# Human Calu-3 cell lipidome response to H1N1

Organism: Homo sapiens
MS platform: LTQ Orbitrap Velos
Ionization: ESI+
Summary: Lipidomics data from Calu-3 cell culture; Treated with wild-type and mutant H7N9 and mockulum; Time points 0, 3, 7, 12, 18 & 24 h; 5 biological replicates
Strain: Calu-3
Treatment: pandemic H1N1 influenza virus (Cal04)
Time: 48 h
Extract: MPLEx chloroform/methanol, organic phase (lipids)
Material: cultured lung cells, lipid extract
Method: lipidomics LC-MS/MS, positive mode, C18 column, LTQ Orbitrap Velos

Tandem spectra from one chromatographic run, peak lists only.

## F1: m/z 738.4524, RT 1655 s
637.3307: 5
548.2646: 12
184.0701: 5
102.1263: 100

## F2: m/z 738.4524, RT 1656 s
729.7103: 7
721.4869: 30
720.6180: 26
719.8907: 15
708.2848: 6
702.3964: 6
695.3572: 7
693.6735: 10
680.5150: 23
679.4725: 19
678.3905: 21
656.2720: 7
653.4534: 23
651.6478: 6
640.5213: 6
639.4352: 28
638.3490: 15
637.4219: 100
595.3528: 9
563.4310: 5
549.2646: 11
548.3751: 32
532.3300: 13
521.2523: 8
494.4871: 8
479.4499: 5
465.5545: 6
227.1800: 6

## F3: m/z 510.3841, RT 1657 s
510.3832: 44
449.2332: 5
184.0704: 18
104.1056: 100

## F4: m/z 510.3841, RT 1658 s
493.4301: 19
492.3672: 15
452.1446: 7
451.3065: 8
450.2150: 6
449.2784: 100
433.3385: 8
338.3642: 3
184.0104: 6
167.9332: 12
104.0889: 35

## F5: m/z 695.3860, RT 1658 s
695.3822: 8
661.1177: 4
644.3132: 4
637.3315: 100
622.1492: 4
586.0781: 4
581.2698: 30
541.1887: 3
525.1945: 6
498.3021: 3
392.1689: 4
357.2195: 4
353.1820: 16
331.7876: 4
293.0944: 4
257.8831: 4
185.0739: 6
184.0702: 45
164.9761: 3
125.0839: 3

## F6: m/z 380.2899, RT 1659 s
380.2890: 100
324.2276: 11
268.1657: 16
212.1036: 2

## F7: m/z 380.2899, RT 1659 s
362.2538: 6
324.2316: 69
321.2932: 4
268.1564: 100
212.0632: 4

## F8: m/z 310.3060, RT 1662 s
310.3055: 100
228.2288: 32

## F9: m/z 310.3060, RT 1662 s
293.1613: 11
292.2718: 12
275.1556: 6
265.2052: 3
250.2060: 8
228.1928: 100

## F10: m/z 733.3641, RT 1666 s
716.5140: 33
715.3276: 64
704.7079: 5
700.5938: 4
698.5693: 6
697.7811: 5
691.3213: 9
690.5485: 9
689.4242: 9
676.5138: 4
675.2454: 10
674.5845: 9
673.3375: 4
671.9441: 4
660.2377: 13
637.4312: 4
632.3212: 5
625.0308: 5
576.2920: 75
575.1851: 4
571.9093: 5
547.4854: 11
496.4279: 5
451.3899: 4
365.4374: 5
185.0244: 7
183.9776: 100
164.8547: 4

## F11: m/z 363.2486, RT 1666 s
322.8474: 8
313.2833: 5
307.1055: 9
271.9601: 4
251.0429: 10
149.0212: 100
133.0837: 4
123.1147: 5
95.0841: 5

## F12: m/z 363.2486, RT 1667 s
345.1639: 11
307.1734: 5
265.1326: 13
247.0457: 100
148.9502: 34
99.0784: 20

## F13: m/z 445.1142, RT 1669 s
429.0643: 12
312.2531: 25
311.2806: 100

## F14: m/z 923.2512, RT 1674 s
923.2495: 37
511.0985: 8
493.0889: 100
477.0580: 37
437.0274: 3

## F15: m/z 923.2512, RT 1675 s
923.2562: 63
671.1805: 4
494.1645: 4
493.1045: 100
477.0170: 11

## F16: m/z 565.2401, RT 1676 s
565.2390: 90
509.1771: 13
453.1157: 19
397.0535: 16
377.0859: 54
335.1718: 7
321.0239: 27
297.1208: 7
295.1046: 4
279.1102: 39
271.2015: 46
243.1709: 7
241.0588: 17
239.0430: 25
227.0431: 6
223.0483: 100
215.1397: 39
213.1603: 10
205.0381: 7
193.0382: 9
175.0127: 12
159.0780: 24
147.1146: 29
147.0184: 4
143.0835: 4
141.0677: 10
121.0994: 4
91.0531: 5

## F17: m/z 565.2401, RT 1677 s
547.4391: 7
509.1722: 100
507.2986: 5
453.0944: 10
371.0242: 5
335.1201: 30
279.1003: 7
271.1848: 14
241.2149: 6
215.1321: 4

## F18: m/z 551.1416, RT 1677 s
551.1409: 100
511.0981: 7
493.0887: 65
477.0576: 19
373.1052: 2
299.0173: 4
184.0703: 10
138.9906: 9
120.9803: 3

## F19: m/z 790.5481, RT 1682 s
772.5991: 24
758.4215: 4
746.5635: 9
734.5519: 11
732.4408: 4
731.6780: 23
730.5677: 9
729.5315: 4
707.4587: 4
705.4191: 4
704.0007: 4
694.1244: 4
668.0067: 5
645.4147: 4
606.2859: 10
605.5344: 100
597.8071: 6
591.4325: 8
568.4172: 11
557.3939: 4
532.3560: 4
498.0582: 9
464.2821: 9
445.4033: 4
421.3508: 4
416.3246: 4
383.3177: 6
184.1274: 13

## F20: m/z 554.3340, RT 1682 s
496.0915: 16
480.0583: 6
311.2900: 100
207.1137: 32
199.1298: 92
185.0741: 7
184.0705: 26
129.0681: 15
117.0683: 68
104.1056: 6
91.0531: 29

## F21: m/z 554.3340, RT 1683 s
537.4913: 21
536.3777: 19
519.4000: 45
518.3517: 6
496.2890: 5
494.2226: 4
441.3028: 10
325.1312: 9
311.2412: 47
235.1968: 3
221.0725: 28
207.0688: 100
199.1271: 17
184.0896: 3
129.1285: 6
117.1184: 5

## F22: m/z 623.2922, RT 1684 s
614.7604: 43
605.5842: 100
587.5439: 23
586.5433: 40
564.5272: 23
563.3323: 58
538.0992: 21
534.9262: 16
532.2435: 25
511.4312: 15
503.4090: 20
500.2256: 38
499.4099: 24
489.2118: 19
482.5760: 24
469.3297: 37
451.2961: 14
443.4224: 15
425.2924: 23
409.3051: 16
401.3484: 14
371.0839: 15
311.0403: 37
283.3187: 17
279.2761: 20
263.1495: 21
251.1599: 20
229.0213: 14

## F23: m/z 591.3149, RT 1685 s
583.5186: 4
582.8367: 8
575.0906: 7
574.4605: 100
573.5186: 86
572.4677: 12
561.3616: 5
560.3174: 35
559.2564: 84
556.5220: 4
555.3846: 11
549.5826: 5
547.4017: 9
533.4637: 21
532.3351: 8
531.3129: 17
528.7811: 5
514.5748: 4
507.0569: 10
506.0439: 9
503.3964: 7
496.0787: 11
495.1971: 6
485.3688: 5
473.2300: 26
471.3240: 5
449.1548: 12
448.2135: 6

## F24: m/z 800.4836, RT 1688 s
791.6377: 24
784.1200: 22
782.5046: 62
765.4376: 23
758.3456: 19
757.6711: 27
741.6639: 32
740.3840: 22
738.2393: 20
727.6073: 9
702.7712: 10
680.3718: 19
677.7823: 10
676.4653: 15
665.4465: 11
635.4149: 14
618.5146: 17
615.5436: 16
593.6366: 100
592.7643: 16
573.4520: 22
564.3823: 26
557.8198: 25
478.5106: 10
315.3315: 12
242.9777: 13
236.1508: 9
184.0552: 86

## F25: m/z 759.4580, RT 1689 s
742.4865: 14
741.5216: 8
699.3633: 5
686.2738: 15
674.3601: 4
630.2363: 65
629.3494: 8
605.6100: 6
574.2588: 3
524.2076: 100
504.2611: 4
468.2549: 28
429.1138: 3
282.0366: 3
281.0797: 4
219.0881: 24
217.0680: 12
183.9984: 15

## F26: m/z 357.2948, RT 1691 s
326.8485: 22
317.8564: 4
316.8530: 100
298.8416: 4
287.0023: 3
279.9518: 4
267.9636: 33
265.9376: 4
237.9171: 4
227.9216: 13
115.0372: 12

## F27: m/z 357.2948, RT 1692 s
348.9452: 4
340.9774: 3
340.2056: 18
339.1680: 36
321.3477: 5
315.0596: 5
313.0021: 9
301.0537: 6
296.9751: 9
283.1387: 6
265.2383: 10
245.0680: 100
227.0530: 17
133.0238: 17
114.9690: 24

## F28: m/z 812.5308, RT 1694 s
803.0083: 4
795.5665: 12
794.5726: 21
780.6022: 7
779.5941: 5
769.5669: 15
753.6421: 20
752.6534: 17
727.5050: 4
725.6680: 70
714.7155: 29
689.5350: 5
671.2296: 9
645.6055: 10
629.5046: 4
627.6367: 51
606.5457: 4
605.5745: 100
594.4108: 14
584.3743: 5
557.4290: 3
548.3213: 4
530.3046: 4
454.3775: 6
449.3938: 7
376.0909: 10
208.0021: 51
184.1602: 3

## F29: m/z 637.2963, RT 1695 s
637.2955: 100
581.2337: 90
525.1716: 39
469.1106: 5
393.0807: 23
353.1828: 3
337.0186: 8
184.0705: 10

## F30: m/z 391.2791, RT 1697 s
374.2919: 5
373.2627: 12
279.0823: 100
261.1819: 19
251.0357: 11
167.0046: 17
148.9329: 94
113.1029: 28

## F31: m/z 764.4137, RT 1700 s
764.4134: 100
736.4172: 8
546.2486: 39
518.2545: 2
328.0854: 15
327.1631: 2
300.0902: 2
285.0804: 7
242.0750: 3
241.1527: 2
219.1709: 11
184.0705: 3

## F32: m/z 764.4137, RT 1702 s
746.5801: 4
737.4791: 10
736.4696: 29
708.3573: 4
547.3065: 14
546.2878: 100
328.0578: 14
285.0631: 9

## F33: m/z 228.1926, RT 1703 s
211.1054: 100
210.1249: 13
193.0884: 85
175.1019: 31

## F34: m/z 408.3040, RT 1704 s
408.3017: 27
273.2533: 8
217.1918: 7
205.1917: 7
203.1765: 7
191.1764: 9
189.1605: 5
177.1604: 8
175.1451: 5
163.1456: 14
161.1299: 6
149.1302: 45
148.0408: 5
147.1146: 6
137.1302: 15
136.0406: 100
135.1148: 24
133.0996: 3
123.1151: 27
121.0994: 34
119.0834: 5
119.0143: 10
111.1156: 5
109.0996: 41
107.0839: 21
97.0997: 6
95.0842: 37
93.0685: 11

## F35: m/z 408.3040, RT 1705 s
391.2619: 49
390.4686: 45
363.3374: 11
362.4168: 92
348.2908: 17
347.3904: 27
324.2649: 11
307.2134: 13
305.2512: 57
294.1583: 25
273.1926: 100
266.1780: 45
250.1902: 85
249.1617: 41
222.1101: 33
221.1162: 75
220.1742: 24
217.1653: 36
203.1660: 13
191.2140: 21
189.1380: 12
177.1682: 27
163.1396: 22
149.1297: 40
135.9814: 100
123.1122: 16
121.0533: 13
109.1145: 12

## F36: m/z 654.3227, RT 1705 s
637.2946: 100
581.2313: 6
541.7201: 5
512.8151: 6
433.6590: 6
320.6945: 6
311.2883: 11
296.1398: 6
259.8073: 5
234.2499: 5
184.0705: 16
165.1710: 6
130.1728: 5
95.8867: 6

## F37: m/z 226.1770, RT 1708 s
209.1222: 51
208.1032: 100
198.2096: 3
191.1044: 26
173.0760: 29

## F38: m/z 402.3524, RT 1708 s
402.3514: 81
384.3424: 4
313.2963: 6
312.2932: 20
311.2897: 5
283.2587: 10
269.2434: 51
174.1461: 100
156.1358: 13

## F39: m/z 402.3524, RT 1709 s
385.2555: 4
384.2531: 17
313.2963: 16
312.2864: 15
311.2762: 4
283.2563: 13
269.1920: 100
174.0871: 83
156.1436: 6

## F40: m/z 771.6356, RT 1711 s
755.9994: 18
754.5237: 69
753.7090: 100
749.2101: 13
747.3281: 14
740.3835: 19
738.5103: 40
727.6857: 25
726.7094: 15
724.6116: 14
715.6052: 25
712.7240: 70
708.3263: 40
682.4370: 16
673.6117: 21
669.2729: 17
668.5916: 12
625.4036: 17
596.4335: 15
589.3688: 14
580.3499: 19
577.0358: 29
564.7875: 58
502.5392: 32
432.1784: 31
385.4162: 17
311.3486: 47
184.1025: 83

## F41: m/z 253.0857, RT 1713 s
239.9152: 27
235.1991: 6
235.1616: 4
235.1427: 5
229.9200: 100
227.9221: 6
217.1920: 4
211.9095: 5
211.1419: 4
211.0243: 4
207.2069: 3
196.1665: 5
195.0984: 3
195.0327: 53
192.9995: 10
168.9813: 73
150.9710: 4
150.9534: 12
138.9905: 7
132.9610: 18
126.9352: 11
123.1149: 8
123.0788: 4
116.9663: 44
109.0993: 7
108.9249: 54
98.9827: 6
95.0840: 11

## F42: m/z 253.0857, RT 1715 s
235.9442: 8
235.1711: 100
217.1760: 9
210.9505: 42
207.1306: 21
197.1015: 5
194.9762: 59
193.0097: 23
176.9282: 4
155.0916: 7
137.0967: 3
109.1043: 5
85.1038: 7

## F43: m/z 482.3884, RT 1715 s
341.3011: 4
184.0705: 31
133.0837: 10
124.9983: 6
104.1056: 100

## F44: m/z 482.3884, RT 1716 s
473.8218: 30
465.9953: 6
465.3835: 96
464.3297: 100
450.1893: 4
446.4649: 10
441.2556: 5
438.2390: 6
437.3468: 4
436.2891: 4
426.3723: 5
425.3221: 6
424.3495: 10
423.2261: 6
422.2848: 13
408.2188: 10
405.4333: 5
397.1555: 8
350.3871: 10
341.2703: 6
336.1133: 6
329.1869: 7
328.1900: 8
320.2961: 8
283.2655: 11
227.1715: 11
170.0405: 5
104.0507: 23

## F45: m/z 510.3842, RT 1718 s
510.3830: 44
184.0703: 18
124.9979: 3
104.1055: 100

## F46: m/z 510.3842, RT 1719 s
502.1266: 13
494.0435: 12
493.3048: 78
492.3329: 100
478.3972: 5
474.4619: 13
464.2526: 6
455.1983: 12
454.1704: 7
453.1746: 7
452.5524: 10
451.7250: 49
450.2708: 25
449.2867: 30
436.4405: 5
433.2594: 7
425.2078: 5
422.3473: 5
417.8342: 6
390.1299: 13
379.2208: 6
347.9565: 6
341.8626: 9
338.2332: 12
312.3365: 11
184.0435: 12
167.9403: 8
104.0457: 45

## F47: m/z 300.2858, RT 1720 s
283.1947: 100
282.1896: 26
254.2122: 9
239.2290: 3

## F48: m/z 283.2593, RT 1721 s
265.2335: 100
247.2714: 25
241.0813: 9
237.1358: 5
227.1622: 8
213.2091: 8
199.2372: 14
191.0912: 5
185.2316: 8
157.1409: 8
89.0927: 3

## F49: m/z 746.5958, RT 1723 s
729.5376: 10
728.5997: 13
605.5353: 14
547.3668: 6
183.9991: 100

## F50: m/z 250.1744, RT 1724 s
250.1738: 100
241.9836: 42
237.9176: 5
233.0319: 3
232.0721: 3
227.9216: 19
224.9758: 1
223.9731: 11
210.0340: 1
207.9736: 1
192.0240: 6
164.9180: 6
160.9121: 1
153.0677: 5

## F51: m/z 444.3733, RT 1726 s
400.7253: 3
393.3030: 4
359.6775: 4
325.3059: 12
311.2896: 100
284.8720: 4
270.9415: 3
204.9170: 4
118.1534: 4
100.0517: 3
